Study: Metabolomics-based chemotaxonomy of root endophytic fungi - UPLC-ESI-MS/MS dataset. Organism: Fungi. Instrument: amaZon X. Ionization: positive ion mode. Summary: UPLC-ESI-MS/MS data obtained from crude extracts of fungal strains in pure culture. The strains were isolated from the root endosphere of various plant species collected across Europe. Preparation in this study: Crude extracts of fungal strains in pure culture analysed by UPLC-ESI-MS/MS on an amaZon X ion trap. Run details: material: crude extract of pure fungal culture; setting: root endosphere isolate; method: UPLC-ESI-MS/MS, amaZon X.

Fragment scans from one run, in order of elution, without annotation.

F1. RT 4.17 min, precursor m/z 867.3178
851.696 | 68; 851.454 | 467; 850.937 | 23; 850.729 | 88; 850.506 | 999; 849.428 | 18; 848.493 | 10; 723.391 | 192; 722.601 | 45; 722.379 | 532; 721.592 | 15; 721.378 | 144; 720.535 | 76; 720.321 | 127; 705.333 | 29; 704.381 | 37; 631.147 | 15; 623.962 | 11; 460.834 | 12; 415.172 | 26; 414.377 | 32; 414.116 | 119; 413.110 | 21; 412.084 | 32; 397.249 | 21; 396.063 | 36

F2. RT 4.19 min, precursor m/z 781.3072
764.117 | 378; 750.212 | 246; 749.304 | 384; 743.989 | 107; 735.522 | 315; 724.178 | 264; 723.178 | 900; 717.039 | 999; 689.116 | 327; 685.115 | 216; 684.052 | 199; 666.334 | 417; 625.153 | 98; 624.280 | 323; 623.422 | 278; 622.520 | 124; 622.180 | 88; 614.897 | 296; 613.169 | 229; 586.955 | 479; 574.116 | 150; 562.864 | 77; 561.303 | 255; 559.731 | 504; 539.872 | 438; 538.837 | 891; 538.584 | 167; 537.889 | 97; 521.021 | 190; 511.115 | 81; 473.960 | 115; 439.738 | 88; 425.865 | 222; 399.865 | 179; 352.709 | 268; 325.083 | 65

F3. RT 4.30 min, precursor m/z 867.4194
867.413 | 82; 865.431 | 28; 852.380 | 15; 851.622 | 61; 851.436 | 490; 851.048 | 11; 850.645 | 175; 850.454 | 999; 849.542 | 32; 848.786 | 27; 848.431 | 42; 723.506 | 17; 723.334 | 40; 722.531 | 31; 722.354 | 63; 721.556 | 27; 721.279 | 39; 720.443 | 61; 704.471 | 52; 624.029 | 10; 588.867 | 14; 415.175 | 10; 414.065 | 32; 413.112 | 19; 412.100 | 20; 396.118 | 23; 279.305 | 17

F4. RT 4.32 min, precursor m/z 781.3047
779.522 | 993; 765.083 | 140; 764.021 | 227; 746.153 | 256; 745.115 | 145; 719.271 | 214; 718.058 | 64; 664.084 | 191; 618.927 | 220; 611.022 | 279; 607.361 | 43; 595.084 | 186; 549.303 | 93; 520.887 | 18; 484.850 | 559; 482.830 | 54; 474.805 | 999; 467.091 | 172; 466.022 | 497; 441.771 | 108; 438.896 | 261; 374.896 | 148; 363.897 | 493; 352.741 | 373; 343.897 | 269; 267.926 | 165

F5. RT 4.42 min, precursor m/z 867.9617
866.436 | 999; 852.566 | 55; 852.243 | 14; 851.470 | 72; 850.810 | 10; 850.469 | 140; 849.469 | 27; 848.233 | 11; 822.647 | 24; 779.428 | 18; 768.272 | 13; 764.459 | 14; 742.460 | 12; 724.397 | 63; 723.562 | 46; 723.347 | 185; 722.645 | 20; 722.381 | 478; 721.388 | 96; 720.513 | 40; 720.314 | 68; 704.435 | 14; 691.397 | 18; 578.211 | 11; 576.434 | 11; 538.011 | 16; 442.209 | 10; 415.075 | 37; 414.457 | 10; 414.159 | 165; 413.137 | 31; 412.090 | 59; 396.086 | 11; 395.084 | 16; 382.202 | 18

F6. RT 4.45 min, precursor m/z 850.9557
835.366 | 17; 747.242 | 15; 707.426 | 25; 707.217 | 24; 706.807 | 13; 706.547 | 56; 706.351 | 196; 705.638 | 52; 705.370 | 838; 704.561 | 129; 704.379 | 999; 626.241 | 13; 559.366 | 21; 559.189 | 35; 558.284 | 13; 424.176 | 21; 398.083 | 45; 397.387 | 14; 397.105 | 204; 396.168 | 280; 380.141 | 22; 378.178 | 47; 364.001 | 35

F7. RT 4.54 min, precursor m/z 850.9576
849.241 | 30; 848.514 | 42; 834.179 | 28; 831.161 | 72; 823.486 | 36; 822.467 | 103; 819.116 | 16; 811.451 | 29; 785.366 | 36; 773.306 | 41; 707.522 | 62; 706.659 | 17; 706.380 | 147; 705.409 | 493; 704.693 | 51; 704.523 | 134; 704.361 | 999; 690.240 | 11; 676.272 | 23; 618.155 | 50; 605.898 | 13; 605.115 | 12; 574.022 | 20; 565.084 | 44; 559.148 | 22; 522.866 | 31; 429.021 | 21; 398.026 | 17; 397.163 | 169; 396.111 | 267; 380.108 | 37; 379.170 | 35; 378.178 | 12; 364.058 | 67; 339.053 | 14; 240.084 | 14

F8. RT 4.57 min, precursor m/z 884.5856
882.448 | 164; 868.487 | 25; 867.531 | 25; 866.484 | 74; 741.682 | 31; 741.412 | 320; 740.589 | 61; 740.401 | 999; 739.438 | 48; 738.440 | 44; 736.391 | 18; 724.459 | 11; 722.368 | 12; 595.295 | 19; 594.282 | 64; 433.156 | 54; 432.142 | 205; 430.129 | 11; 414.092 | 24

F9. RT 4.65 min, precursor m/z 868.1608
866.496 | 361; 851.489 | 29; 850.519 | 60; 849.466 | 14; 724.412 | 160; 723.378 | 526; 722.649 | 68; 722.390 | 999; 721.463 | 21; 720.583 | 10; 720.409 | 26; 577.262 | 21; 576.280 | 24; 415.147 | 74; 414.364 | 11; 414.147 | 254; 412.152 | 15; 396.178 | 20; 378.142 | 10

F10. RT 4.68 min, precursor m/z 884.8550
882.436 | 64; 868.444 | 210; 867.476 | 553; 866.664 | 56; 866.473 | 999; 853.399 | 95; 852.456 | 152; 741.371 | 37; 740.371 | 81; 739.393 | 102; 738.398 | 164; 723.416 | 47; 722.402 | 97; 721.402 | 63; 720.372 | 138; 706.374 | 57; 705.366 | 279; 704.602 | 100; 704.396 | 578; 470.170 | 64; 430.196 | 46; 415.173 | 50; 414.298 | 38; 414.124 | 134; 413.124 | 75; 412.143 | 298; 397.207 | 163; 396.193 | 371; 384.187 | 105; 383.187 | 72; 382.169 | 221; 370.159 | 38; 369.175 | 82; 368.220 | 79; 340.122 | 39; 260.179 | 42

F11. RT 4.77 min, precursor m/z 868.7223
868.726 | 123; 866.732 | 56; 866.482 | 907; 864.390 | 49; 852.472 | 98; 851.475 | 319; 850.726 | 24; 850.476 | 622; 725.351 | 89; 724.348 | 250; 723.654 | 16; 723.417 | 570; 722.647 | 92; 722.414 | 999; 721.421 | 83; 720.451 | 77; 705.380 | 28; 704.382 | 17; 588.076 | 17; 577.284 | 26; 416.112 | 41; 415.111 | 93; 414.120 | 224; 413.055 | 30; 412.280 | 19; 412.106 | 87; 398.300 | 20; 398.127 | 110; 396.134 | 103; 395.074 | 26; 394.130 | 74; 380.191 | 38; 379.195 | 31; 378.976 | 21; 378.143 | 214; 333.920 | 16

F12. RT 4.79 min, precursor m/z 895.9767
878.458 | 55; 878.053 | 122; 877.478 | 70; 867.589 | 55; 866.532 | 50; 866.404 | 133; 864.388 | 48; 852.364 | 95; 850.744 | 59; 850.411 | 111; 849.679 | 68; 838.370 | 94; 831.898 | 50; 810.303 | 49; 804.178 | 60; 752.291 | 121; 751.564 | 162; 751.328 | 316; 750.665 | 49; 750.402 | 999; 749.547 | 181; 749.394 | 640; 747.316 | 60; 732.678 | 73; 728.085 | 56; 722.397 | 75; 636.866 | 47; 591.184 | 58; 516.116 | 85; 442.136 | 101; 441.347 | 59; 441.150 | 441; 424.065 | 97; 423.100 | 53; 407.116 | 73; 397.053 | 47

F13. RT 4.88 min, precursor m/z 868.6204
866.730 | 68; 866.464 | 999; 852.438 | 62; 851.682 | 30; 851.428 | 146; 850.755 | 14; 850.469 | 277; 725.522 | 10; 724.404 | 59; 723.373 | 95; 722.714 | 14; 722.482 | 24; 722.362 | 166; 721.382 | 69; 720.479 | 11; 720.306 | 27; 707.330 | 16; 706.455 | 45; 705.399 | 12; 704.325 | 12; 561.313 | 12; 426.173 | 20; 416.080 | 11; 414.112 | 73; 413.072 | 21; 412.104 | 44; 400.261 | 12; 399.128 | 11; 398.088 | 42; 395.027 | 12; 394.141 | 16; 381.351 | 17; 381.149 | 46; 380.161 | 229; 379.274 | 14; 378.141 | 27

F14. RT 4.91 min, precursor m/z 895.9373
878.516 | 187; 875.841 | 237; 866.490 | 104; 865.448 | 152; 864.406 | 290; 862.178 | 88; 860.280 | 121; 852.416 | 176; 851.674 | 153; 851.449 | 966; 850.654 | 238; 850.448 | 999; 832.522 | 127; 817.992 | 99; 767.116 | 132; 761.866 | 228; 751.458 | 288; 751.241 | 130; 750.577 | 105; 750.318 | 314; 749.413 | 587; 748.303 | 229; 704.090 | 177; 694.843 | 95; 692.272 | 101; 664.116 | 154; 632.397 | 109; 625.124 | 86; 603.156 | 101; 575.960 | 172; 556.116 | 144; 543.053 | 114; 514.964 | 104; 441.106 | 173; 426.241 | 91; 397.079 | 178

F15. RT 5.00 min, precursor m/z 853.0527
850.613 | 12; 709.397 | 36; 708.556 | 27; 708.405 | 206; 707.785 | 25; 707.429 | 682; 706.775 | 34; 706.461 | 999; 560.294 | 20; 400.205 | 26; 399.189 | 86; 398.317 | 27; 398.147 | 230; 381.247 | 11; 380.186 | 13; 366.150 | 12

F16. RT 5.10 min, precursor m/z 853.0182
709.608 | 16; 709.304 | 15; 708.653 | 34; 708.384 | 282; 707.552 | 98; 707.394 | 841; 706.449 | 999; 561.299 | 40; 560.228 | 22; 400.202 | 26; 399.164 | 121; 398.163 | 285; 382.197 | 16; 380.166 | 39; 338.149 | 15

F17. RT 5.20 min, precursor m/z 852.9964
850.744 | 19; 850.515 | 62; 709.349 | 68; 708.374 | 233; 707.551 | 73; 707.388 | 897; 706.786 | 19; 706.416 | 999; 561.258 | 25; 560.216 | 16; 399.191 | 118; 398.358 | 19; 398.187 | 290; 381.171 | 28; 380.153 | 30; 367.220 | 20; 366.279 | 19; 327.178 | 15; 253.022 | 18

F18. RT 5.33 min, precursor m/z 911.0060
909.008 | 64; 908.720 | 205; 908.437 | 69; 853.531 | 59; 852.450 | 203; 851.440 | 342; 850.531 | 228; 766.420 | 385; 765.444 | 880; 764.452 | 999; 749.350 | 38; 708.515 | 120; 707.403 | 236; 706.430 | 231; 561.990 | 44; 560.297 | 39; 427.121 | 38; 400.191 | 83; 399.162 | 322; 398.180 | 622; 381.097 | 52; 380.206 | 56

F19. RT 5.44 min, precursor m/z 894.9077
876.424 | 187; 859.324 | 159; 843.522 | 123; 836.425 | 308; 835.578 | 246; 835.389 | 343; 834.535 | 999; 833.172 | 177; 828.241 | 128; 765.552 | 275; 764.379 | 303; 750.348 | 141; 749.415 | 738; 748.708 | 125; 748.443 | 682; 735.313 | 210; 734.414 | 372; 710.272 | 135; 708.337 | 323; 707.497 | 302; 707.307 | 424; 706.356 | 595; 688.416 | 146; 655.878 | 128; 626.087 | 128; 614.300 | 132; 599.115 | 613; 447.990 | 120; 436.812 | 178; 426.090 | 177; 413.209 | 136; 412.225 | 171; 398.113 | 315; 335.928 | 122; 287.867 | 130; 277.928 | 178

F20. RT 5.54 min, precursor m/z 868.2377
866.489 | 999; 852.557 | 103; 851.670 | 64; 851.338 | 257; 850.711 | 111; 850.424 | 995; 849.932 | 62; 849.327 | 120; 848.239 | 125; 838.436 | 74; 837.344 | 245; 836.398 | 917; 835.116 | 75; 822.366 | 88; 821.106 | 86; 806.492 | 77; 763.960 | 67; 735.430 | 71; 723.422 | 57; 723.185 | 59; 722.379 | 243; 707.380 | 181; 707.056 | 65; 706.324 | 417; 688.741 | 78; 589.872 | 79; 588.313 | 57; 587.852 | 61; 587.155 | 77; 586.978 | 107; 586.021 | 90; 569.055 | 70; 409.929 | 146; 398.012 | 120; 380.132 | 98; 333.810 | 80

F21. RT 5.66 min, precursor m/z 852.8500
834.266 | 30; 833.372 | 20; 819.351 | 27; 805.303 | 16; 804.210 | 14; 788.272 | 15; 776.179 | 18; 765.148 | 17; 709.431 | 41; 708.576 | 18; 708.369 | 184; 707.444 | 604; 706.550 | 68; 706.365 | 999; 705.241 | 15; 694.210 | 15; 660.648 | 21; 595.679 | 19; 573.946 | 21; 561.410 | 37; 561.214 | 15; 560.333 | 26; 544.164 | 38; 526.001 | 67; 498.431 | 21; 478.049 | 39; 462.991 | 16; 418.842 | 21; 399.164 | 105; 398.208 | 59; 398.045 | 219; 380.133 | 37; 378.197 | 28; 367.088 | 23; 366.165 | 24; 321.365 | 24

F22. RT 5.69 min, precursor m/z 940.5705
914.303 | 13; 895.431 | 38; 895.238 | 393; 894.643 | 50; 894.326 | 999; 893.458 | 55; 892.895 | 22; 892.481 | 68; 661.131 | 36; 660.117 | 143; 659.567 | 13; 659.248 | 14; 658.242 | 21; 657.786 | 11; 615.167 | 38; 614.156 | 80; 613.872 | 14; 597.045 | 17; 596.211 | 17; 578.075 | 14; 333.862 | 16; 317.972 | 14

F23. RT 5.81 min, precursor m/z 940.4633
938.500 | 26; 914.361 | 21; 912.996 | 21; 912.308 | 22; 911.681 | 28; 895.306 | 126; 894.984 | 77; 894.285 | 999; 893.294 | 743; 892.891 | 89; 892.328 | 796; 891.191 | 23; 878.538 | 40; 662.093 | 39; 661.130 | 154; 660.806 | 22; 660.487 | 48; 660.121 | 331; 659.125 | 60; 658.102 | 84; 615.131 | 119; 614.685 | 24; 614.146 | 228; 613.187 | 31; 612.958 | 47; 612.095 | 78; 597.080 | 20; 596.878 | 24; 596.099 | 79; 579.047 | 31; 578.098 | 62; 561.119 | 28; 380.968 | 28; 379.824 | 29; 334.879 | 39; 333.851 | 89

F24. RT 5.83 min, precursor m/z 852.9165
835.410 | 40; 833.307 | 44; 832.803 | 61; 821.241 | 48; 805.975 | 51; 804.215 | 48; 747.397 | 69; 743.090 | 52; 738.562 | 41; 709.379 | 100; 708.359 | 308; 707.390 | 870; 706.392 | 999; 662.967 | 46; 600.530 | 42; 596.293 | 77; 593.128 | 40; 575.198 | 39; 574.994 | 86; 574.142 | 60; 573.917 | 113; 573.053 | 111; 571.943 | 41; 558.601 | 56; 549.209 | 44; 542.821 | 68; 542.083 | 65; 527.930 | 41; 524.905 | 55; 399.181 | 139; 398.086 | 352; 383.303 | 43; 381.206 | 72; 372.033 | 83; 356.866 | 78; 345.804 | 39

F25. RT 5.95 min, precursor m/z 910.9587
892.565 | 88; 892.269 | 548; 891.374 | 272; 891.140 | 550; 888.992 | 108; 874.167 | 104; 852.548 | 156; 851.732 | 182; 851.473 | 364; 850.480 | 463; 819.866 | 98; 812.362 | 108; 782.133 | 146; 766.494 | 143; 766.343 | 257; 765.442 | 999; 764.389 | 700; 750.463 | 127; 750.256 | 100; 749.543 | 183; 749.367 | 449; 748.404 | 895; 631.240 | 268; 630.983 | 386; 630.093 | 100; 629.139 | 108; 613.118 | 77; 604.557 | 82; 587.053 | 97; 581.960 | 110; 574.272 | 86; 529.112 | 94; 509.023 | 85; 483.148 | 97; 399.222 | 85; 398.087 | 142

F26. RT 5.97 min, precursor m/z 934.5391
916.367 | 25; 892.207 | 27; 889.256 | 53; 888.233 | 99; 704.068 | 22; 657.053 | 88; 656.544 | 32; 656.274 | 35; 656.045 | 276; 655.140 | 31; 654.098 | 36; 637.144 | 23; 630.321 | 30; 629.769 | 29; 629.539 | 23; 628.749 | 25; 628.332 | 31; 628.068 | 22; 611.089 | 250; 610.058 | 999; 609.239 | 51; 608.880 | 42; 608.208 | 43; 593.118 | 23; 592.019 | 70; 510.072 | 28; 509.701 | 20; 432.881 | 27; 333.885 | 24; 332.867 | 63; 331.905 | 283; 329.976 | 32; 316.956 | 40; 315.968 | 138; 313.887 | 39; 297.904 | 22

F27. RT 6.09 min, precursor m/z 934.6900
917.275 | 122; 916.171 | 161; 909.709 | 66; 899.365 | 63; 890.491 | 85; 790.447 | 64; 678.427 | 65; 678.002 | 78; 675.991 | 91; 674.773 | 71; 658.116 | 63; 657.447 | 159; 656.264 | 202; 656.078 | 560; 655.336 | 95; 654.014 | 87; 633.581 | 112; 630.638 | 67; 612.136 | 64; 611.116 | 335; 610.100 | 999; 609.715 | 251; 609.251 | 86; 592.088 | 84; 564.149 | 72; 530.053 | 102; 511.921 | 70; 509.851 | 67; 486.145 | 80; 459.038 | 124; 400.240 | 86; 377.831 | 122; 360.834 | 63; 333.915 | 174; 331.877 | 294; 315.932 | 185

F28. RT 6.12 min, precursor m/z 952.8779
952.892 | 196; 951.351 | 130; 938.459 | 69; 934.494 | 74; 932.402 | 98; 921.093 | 110; 906.682 | 73; 895.366 | 86; 894.442 | 216; 893.519 | 835; 892.592 | 179; 892.420 | 293; 889.492 | 78; 808.539 | 294; 807.583 | 142; 807.420 | 793; 806.453 | 999; 792.420 | 114; 791.424 | 307; 790.462 | 244; 749.421 | 313; 748.341 | 176; 673.026 | 69; 671.250 | 113; 653.125 | 70; 649.237 | 84; 499.177 | 95; 497.204 | 91; 495.240 | 100; 493.107 | 110; 477.053 | 94; 467.048 | 109; 399.173 | 84; 398.210 | 84; 382.084 | 75; 316.026 | 66

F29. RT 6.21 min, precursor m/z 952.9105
936.548 | 302; 936.208 | 416; 935.246 | 533; 934.349 | 317; 934.111 | 210; 933.398 | 518; 917.647 | 204; 910.397 | 224; 909.436 | 176; 902.834 | 158; 895.522 | 171; 893.432 | 159; 893.147 | 169; 892.484 | 361; 853.116 | 192; 809.550 | 173; 808.506 | 249; 807.495 | 922; 806.533 | 999; 790.528 | 281; 749.322 | 199; 748.289 | 598; 746.803 | 278; 706.110 | 222; 694.118 | 203; 674.997 | 358; 668.772 | 439; 616.553 | 187; 611.989 | 199; 530.334 | 475; 484.053 | 307; 473.866 | 182; 448.928 | 328; 410.115 | 299; 305.743 | 190; 305.022 | 262

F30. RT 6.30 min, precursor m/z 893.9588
615.064 | 156; 614.705 | 17; 614.383 | 98; 614.134 | 999; 613.240 | 45; 612.261 | 121; 597.126 | 27; 596.140 | 140; 578.062 | 20; 568.045 | 11; 333.936 | 26; 317.904 | 24; 315.911 | 24; 271.965 | 11

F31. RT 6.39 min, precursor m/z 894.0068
875.344 | 927; 874.338 | 335; 861.272 | 384; 858.074 | 279; 857.240 | 200; 830.166 | 316; 798.183 | 222; 772.711 | 235; 745.272 | 432; 729.241 | 393; 724.710 | 210; 682.116 | 227; 655.709 | 298; 652.084 | 233; 645.180 | 202; 637.867 | 354; 616.084 | 398; 615.166 | 636; 614.095 | 999; 613.716 | 265; 613.149 | 340; 612.235 | 647; 586.428 | 219; 582.131 | 291; 578.272 | 268; 566.053 | 243; 490.928 | 214; 480.928 | 213; 450.803 | 215; 444.990 | 394; 428.991 | 233; 407.919 | 508; 399.742 | 218; 331.870 | 239; 325.834 | 274; 309.965 | 232

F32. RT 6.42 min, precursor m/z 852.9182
836.223 | 69; 835.547 | 117; 833.221 | 146; 818.330 | 69; 814.241 | 124; 791.147 | 155; 761.090 | 83; 747.428 | 74; 739.870 | 73; 736.303 | 93; 709.332 | 92; 708.398 | 468; 707.677 | 72; 707.362 | 944; 706.505 | 246; 706.315 | 999; 706.027 | 91; 700.147 | 73; 676.099 | 64; 674.929 | 77; 671.179 | 73; 669.218 | 98; 642.742 | 93; 595.113 | 100; 576.803 | 112; 560.285 | 171; 512.996 | 94; 511.053 | 90; 480.115 | 102; 421.928 | 94; 399.031 | 217; 398.121 | 591; 390.857 | 111; 379.053 | 82; 375.057 | 135; 303.721 | 84

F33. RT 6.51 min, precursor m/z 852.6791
836.308 | 112; 834.042 | 60; 833.297 | 89; 833.121 | 42; 817.400 | 65; 815.190 | 59; 809.491 | 54; 808.366 | 130; 805.394 | 81; 740.147 | 63; 726.147 | 47; 708.471 | 225; 707.386 | 999; 706.378 | 959; 704.308 | 47; 671.022 | 46; 610.178 | 80; 594.428 | 49; 584.022 | 48; 582.116 | 44; 574.249 | 43; 567.946 | 94; 560.163 | 48; 519.803 | 59; 513.217 | 53; 513.022 | 58; 508.960 | 53; 506.928 | 46; 473.888 | 52; 458.054 | 68; 457.053 | 57; 442.803 | 63; 399.164 | 139; 398.087 | 292; 332.053 | 75; 284.928 | 52

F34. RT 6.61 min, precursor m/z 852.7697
835.350 | 130; 833.335 | 172; 780.193 | 60; 772.242 | 66; 767.991 | 50; 764.180 | 72; 757.834 | 98; 732.147 | 56; 721.241 | 50; 709.423 | 72; 708.378 | 68; 707.419 | 616; 706.359 | 999; 669.250 | 47; 662.459 | 49; 648.534 | 65; 592.835 | 57; 589.085 | 58; 574.215 | 64; 573.845 | 129; 572.111 | 146; 563.022 | 68; 555.952 | 293; 555.140 | 68; 511.025 | 76; 474.116 | 67; 434.865 | 49; 426.099 | 81; 399.043 | 82; 398.835 | 48; 398.148 | 232; 397.840 | 69; 381.990 | 59; 380.773 | 49; 376.998 | 73; 364.866 | 75

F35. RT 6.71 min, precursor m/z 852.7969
836.354 | 43; 836.211 | 49; 835.298 | 60; 834.460 | 92; 834.142 | 111; 833.287 | 52; 818.303 | 48; 815.330 | 32; 807.356 | 50; 806.362 | 34; 785.366 | 36; 784.240 | 32; 739.281 | 35; 729.178 | 70; 709.647 | 70; 708.379 | 227; 707.410 | 847; 706.371 | 999; 695.054 | 40; 693.368 | 54; 645.218 | 93; 614.116 | 36; 589.991 | 42; 574.033 | 134; 550.990 | 39; 496.021 | 40; 489.907 | 84; 481.149 | 50; 413.007 | 44; 399.209 | 37; 398.991 | 38; 398.264 | 73; 398.117 | 225; 388.147 | 59; 382.897 | 51; 380.125 | 55

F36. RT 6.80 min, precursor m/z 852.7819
836.297 | 90; 835.451 | 97; 834.363 | 159; 814.991 | 94; 809.991 | 72; 807.362 | 71; 806.398 | 51; 806.220 | 73; 805.940 | 120; 797.991 | 71; 771.308 | 48; 762.898 | 55; 734.228 | 125; 708.389 | 79; 707.347 | 544; 706.497 | 185; 706.327 | 999; 679.334 | 59; 674.337 | 76; 656.147 | 65; 612.680 | 73; 574.334 | 81; 568.709 | 72; 542.991 | 65; 525.079 | 64; 478.960 | 81; 474.866 | 67; 473.897 | 50; 439.022 | 82; 413.965 | 79; 399.113 | 200; 398.136 | 122; 373.897 | 66; 366.991 | 58; 364.871 | 51; 343.209 | 113

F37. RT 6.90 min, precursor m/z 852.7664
836.251 | 123; 835.295 | 273; 834.422 | 182; 833.251 | 273; 819.497 | 134; 818.166 | 236; 816.045 | 167; 791.303 | 97; 790.376 | 117; 783.409 | 117; 763.241 | 89; 757.210 | 91; 756.295 | 106; 736.271 | 82; 718.058 | 79; 708.393 | 87; 707.355 | 999; 706.336 | 925; 704.147 | 94; 628.992 | 119; 602.590 | 147; 562.273 | 77; 561.155 | 104; 560.148 | 154; 504.991 | 82; 499.273 | 127; 473.991 | 113; 428.772 | 136; 400.145 | 95; 399.332 | 96; 398.134 | 139; 397.955 | 138; 382.213 | 89; 378.085 | 89; 366.147 | 118; 256.866 | 98

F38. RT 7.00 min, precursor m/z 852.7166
836.303 | 80; 835.328 | 130; 834.275 | 152; 833.939 | 79; 833.326 | 206; 820.079 | 79; 816.465 | 75; 809.242 | 72; 807.490 | 73; 806.221 | 152; 805.287 | 63; 801.178 | 87; 799.275 | 68; 791.210 | 138; 790.069 | 161; 788.213 | 85; 785.850 | 140; 772.897 | 94; 767.709 | 77; 731.397 | 100; 722.241 | 90; 711.209 | 70; 708.381 | 86; 707.405 | 350; 706.386 | 999; 704.330 | 97; 690.179 | 63; 568.928 | 80; 519.773 | 72; 412.897 | 71; 399.428 | 67; 399.024 | 67; 398.070 | 86; 393.031 | 70; 383.150 | 88; 368.178 | 76

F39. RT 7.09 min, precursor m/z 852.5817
835.835 | 151; 835.404 | 136; 834.838 | 132; 834.246 | 146; 833.343 | 293; 832.992 | 160; 819.250 | 425; 814.839 | 118; 809.428 | 145; 806.277 | 238; 805.836 | 106; 792.209 | 101; 790.335 | 152; 771.286 | 113; 731.400 | 141; 711.278 | 215; 708.488 | 314; 708.291 | 289; 707.344 | 999; 706.544 | 302; 706.309 | 987; 696.335 | 128; 664.428 | 127; 574.898 | 119; 559.085 | 117; 528.118 | 103; 527.108 | 110; 493.960 | 119; 492.900 | 130; 474.093 | 113; 411.023 | 178; 399.012 | 161; 398.128 | 273; 397.053 | 130; 394.991 | 137; 367.966 | 127

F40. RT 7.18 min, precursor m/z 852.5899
850.410 | 227; 835.470 | 256; 835.132 | 141; 834.256 | 285; 833.951 | 118; 833.386 | 414; 817.403 | 135; 816.354 | 200; 815.573 | 196; 808.354 | 178; 775.835 | 139; 770.178 | 133; 707.398 | 999; 706.365 | 908; 694.157 | 223; 672.144 | 121; 663.178 | 127; 560.189 | 127; 532.135 | 148; 514.225 | 164; 513.960 | 118; 513.112 | 330; 512.773 | 124; 495.032 | 199; 478.895 | 138; 477.029 | 155; 471.049 | 201; 448.894 | 125; 434.085 | 113; 432.039 | 147; 399.260 | 179; 398.098 | 426; 393.094 | 140; 387.147 | 133; 360.962 | 175; 342.303 | 121
